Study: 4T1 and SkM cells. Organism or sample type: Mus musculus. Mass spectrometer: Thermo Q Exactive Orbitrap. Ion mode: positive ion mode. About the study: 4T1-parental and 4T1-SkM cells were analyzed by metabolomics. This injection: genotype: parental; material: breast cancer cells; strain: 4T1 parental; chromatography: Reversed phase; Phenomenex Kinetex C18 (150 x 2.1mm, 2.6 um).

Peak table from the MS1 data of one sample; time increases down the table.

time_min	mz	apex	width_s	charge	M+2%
1.54	146.053	1.4e4	3	-	-
1.54	119.014	1.3e4	3	-	-
1.55	354.285	3.4e4	41	-	-
1.55	199.029	1.3e4	6	-	-
1.55	235.000	1.2e4	3	-	-
1.56	129.054	2.2e4	5	-	-
1.56	150.027	1.9e4	35	-	-
1.56	179.064	1.8e4	14	-	-
1.56	82.019	1.5e4	3	-	-
1.56	128.082	1.3e4	4	-	-
1.56	86.026	2.0e4	3	-	-
1.56	193.930	1.3e4	3	-	-
1.57	154.086	1.4e4	6	-	-
1.57	106.023	1.3e4	2	-	-
1.58	153.125	1.5e5	2	2	-
1.58	97.534	1.5e5	43	-	-
1.58	121.072	2.7e4	42	-	-
1.58	172.133	1.9e4	16	-	-
1.58	133.101	1.4e4	2	-	-
1.58	110.522	1.4e5	4	-	-
1.58	95.086	4.8e4	63	-	-
1.58	190.144	2.0e4	3	-	-
1.59	219.134	6.9e4	2	-	-
1.59	118.065	1.5e4	6	-	-
1.59	109.065	1.3e4	2	-	-
1.60	326.217	1.8e5	2	1	-
1.60	145.086	2.2e4	30	-	-
1.60	188.128	1.5e4	5	-	-
1.60	112.519	5.0e4	3	-	-
1.60	184.961	1.9e4	10	-	-
1.60	103.532	1.9e4	13	-	-
1.60	230.982	1.8e4	11	-	-
1.60	172.170	1.2e4	5	-	-
1.61	99.014	5.7e4	4	-	-
1.61	108.536	2.3e4	3	-	-
1.61	132.066	3.7e4	12	-	-
1.61	159.102	3.3e4	58	-	-
1.61	204.087	3.1e4	7	-	-
1.61	113.036	3.0e4	4	-	-
1.61	139.048	2.3e4	18	-	-
1.61	269.247	1.8e4	12	-	-
1.61	117.102	1.6e4	7	-	-
1.62	110.522	1.2e5	3	-	-
1.62	180.159	1.1e5	52	-	-
1.62	167.977	6.6e4	48	-	-
1.62	584.089	3.4e4	6	-	-
1.62	236.149	3.2e4	2	-	-
1.62	174.112	3.1e4	6	-	-
1.62	127.967	2.3e4	16	-	-
1.62	223.169	1.9e4	15	-	-
1.62	625.115	1.8e4	3	-	-
1.62	269.283	1.7e4	6	-	-
1.63	359.103	8.2e4	3	-	-
1.63	90.091	5.4e4	62	-	-
1.63	175.036	1.8e4	4	-	-
1.63	217.104	2.5e5	2	-	-
1.63	240.180	9.4e4	2	-	-
1.63	242.100	7.7e4	2	-	-
1.63	113.096	1.4e4	7	-	-
1.64	204.967	3.8e4	46	-	-
1.64	170.563	2.7e4	2	-	-
1.64	129.054	2.3e4	4	-	-
1.64	135.117	2.1e4	22	-	-
1.64	140.069	2.0e4	11	-	-
1.64	89.035	1.6e4	7	-	-
1.65	133.101	1.6e4	4	-	-
1.65	96.961	1.5e4	7	-	-
1.65	171.186	1.3e4	5	-	-
1.65	199.988	4.3e5	52	-	-
1.65	186.956	2.5e5	54	-	-
1.65	107.070	1.5e5	74	-	-
1.65	169.977	8.1e4	52	-	-
1.65	608.089	6.4e4	13	-	-
1.65	405.009	4.3e4	13	-	-
1.65	98.060	4.3e4	63	-	-
1.65	293.170	4.1e4	2	-	-
1.65	630.070	2.2e4	10	-	-
1.65	83.049	2.2e4	4	-	-
1.65	117.055	1.4e4	5	-	-
1.66	279.159	2.1e5	69	-	-
1.66	100.033	1.4e5	5	-	-
1.66	227.982	8.9e4	52	-	-
1.66	111.984	7.7e4	50	-	-
1.66	143.034	5.6e4	65	-	-
1.66	324.217	4.6e4	34	-	-
1.66	143.107	3.6e4	60	-	-
1.66	163.965	2.6e4	5	-	-
1.66	133.105	1.8e4	8	-	-
1.66	140.071	1.7e4	5	-	-
1.66	238.952	1.7e4	5	-	-
1.66	214.012	1.7e4	2	-	-
1.66	215.164	1.6e4	13	-	-
1.67	113.071	1.3e5	75	-	-
1.67	140.962	3.7e4	10	-	-
1.67	139.050	3.2e4	3	-	-
1.67	79.021	1.5e4	3	-	-
1.67	125.082	2.5e4	6	-	-
1.67	111.080	1.8e4	13	-	-
1.67	124.112	1.7e4	12	-	-
1.67	73.532	1.5e4	3	-	-
1.68	194.118	7.2e4	2	-	-
1.68	118.967	4.3e4	5	-	-
1.68	226.159	1.6e4	6	-	-
1.68	187.985	1.5e4	2	-	-
1.69	234.170	1.6e5	2	-	-
1.69	161.970	5.9e4	7	-	-
1.69	116.972	5.6e4	6	-	-
1.69	100.014	4.2e4	6	-	-
1.69	106.520	2.8e4	5	-	-
1.69	190.144	2.5e4	2	-	-
1.69	109.065	1.7e4	3	-	-
1.69	101.011	1.4e4	5	-	-
1.69	100.510	3.2e5	9	-	-
1.69	247.166	2.0e5	2	-	-
1.69	108.518	1.3e5	8	-	-
1.69	133.975	1.2e5	9	-	-
1.69	172.977	9.8e4	55	-	-
1.69	120.081	6.7e4	5	-	-
1.69	101.509	5.1e4	5	-	-
1.69	109.515	4.9e4	9	-	-
1.69	137.096	3.8e4	3	-	-
1.69	138.055	3.4e4	32	-	-
1.69	130.123	2.3e4	38	-	-
1.69	137.060	2.3e4	43	-	-
1.70	197.152	4.0e5	1	-	-
1.70	205.149	1.9e5	1	-	-
1.70	183.136	1.1e5	2	-	-
1.70	135.970	5.4e4	7	-	-
1.70	166.098	4.9e4	3	-	-
1.70	122.060	2.7e4	48	-	-
1.70	709.935	3.8e5	1	-	-
1.70	710.078	3.6e5	1	-	-
1.70	710.221	3.3e5	1	-	-
1.70	709.791	3.2e5	1	-	-
1.70	827.923	3.2e5	1	3	-
1.70	288.142	2.2e5	1	-	-
1.70	710.364	2.1e5	1	-	-
1.70	827.754	1.4e5	1	-	-
1.70	621.193	1.1e5	1	-	-
1.70	227.162	9.0e4	1	-	-
1.70	305.207	6.6e4	1	-	-
1.70	344.182	6.6e4	1	-	-
1.70	230.140	4.3e4	2	-	-
1.70	142.086	3.7e4	58	-	-
1.71	828.424	2.9e5	1	-	-
1.71	284.649	1.9e5	1	-	-
1.71	667.093	1.7e5	1	-	-
1.71	305.243	1.1e5	1	-	-
1.71	217.104	9.1e4	1	-	-
1.71	160.097	8.7e4	7	-	-
1.71	349.233	8.3e4	3	-	-
1.71	166.086	6.6e4	3	-	-
1.71	144.138	3.5e4	49	-	-
1.71	286.176	3.3e4	2	-	-
1.71	190.979	3.2e4	16	-	-
1.71	191.001	3.1e4	4	-	-
1.71	75.100	3.0e4	7	-	-
1.71	155.070	2.7e4	55	-	-
1.71	182.962	2.6e4	9	-	-
1.72	157.084	3.1e5	1	-	-
1.72	126.972	1.4e5	10	-	-
1.72	349.270	9.3e4	3	-	-
1.72	326.207	7.6e4	2	-	-
1.72	366.204	6.3e4	2	-	-
1.72	124.956	4.2e4	2	-	-
1.72	192.138	4.1e4	2	-	-
1.72	393.296	3.4e4	2	-	-
1.72	138.480	3.1e4	3	-	-
1.72	178.949	3.0e4	4	-	-
1.72	239.149	4.1e5	1	-	-
1.72	264.180	2.9e5	1	-	-
1.72	319.223	2.6e5	1	-	-
1.72	229.155	2.0e5	2	-	-
1.72	292.212	9.4e4	3	-	-
1.72	130.065	6.6e4	1	-	-
1.73	150.128	2.0e5	8	-	-
1.73	363.249	1.9e5	2	-	-
1.73	407.275	1.0e5	2	-	-
1.73	144.081	8.6e4	2	-	-
1.73	231.170	8.1e4	2	-	-
1.73	136.112	5.7e4	7	-	-
1.73	289.212	1.4e5	2	-	-
1.74	705.140	4.2e5	1	-	-
1.74	306.227	3.4e5	2	-	-
1.74	779.611	3.3e5	2	-	-
1.74	705.222	3.2e5	1	-	-
1.74	714.893	2.9e5	1	-	-
1.74	769.243	2.9e5	1	-	-
1.74	857.271	2.8e5	1	-	-
1.74	769.334	2.8e5	1	-	-
1.74	779.336	2.7e5	1	-	-
1.74	846.066	2.3e5	2	-	-
1.74	333.238	1.9e5	2	-	-
1.74	377.264	1.5e5	1	-	-
1.74	659.594	1.8e5	1	-	-
1.74	158.097	1.6e5	2	-	-
1.75	290.232	3.4e5	1	-	-
1.75	112.519	3.2e5	3	-	-
1.75	117.959	2.6e5	9	-	-
1.75	111.541	2.2e5	8	-	-
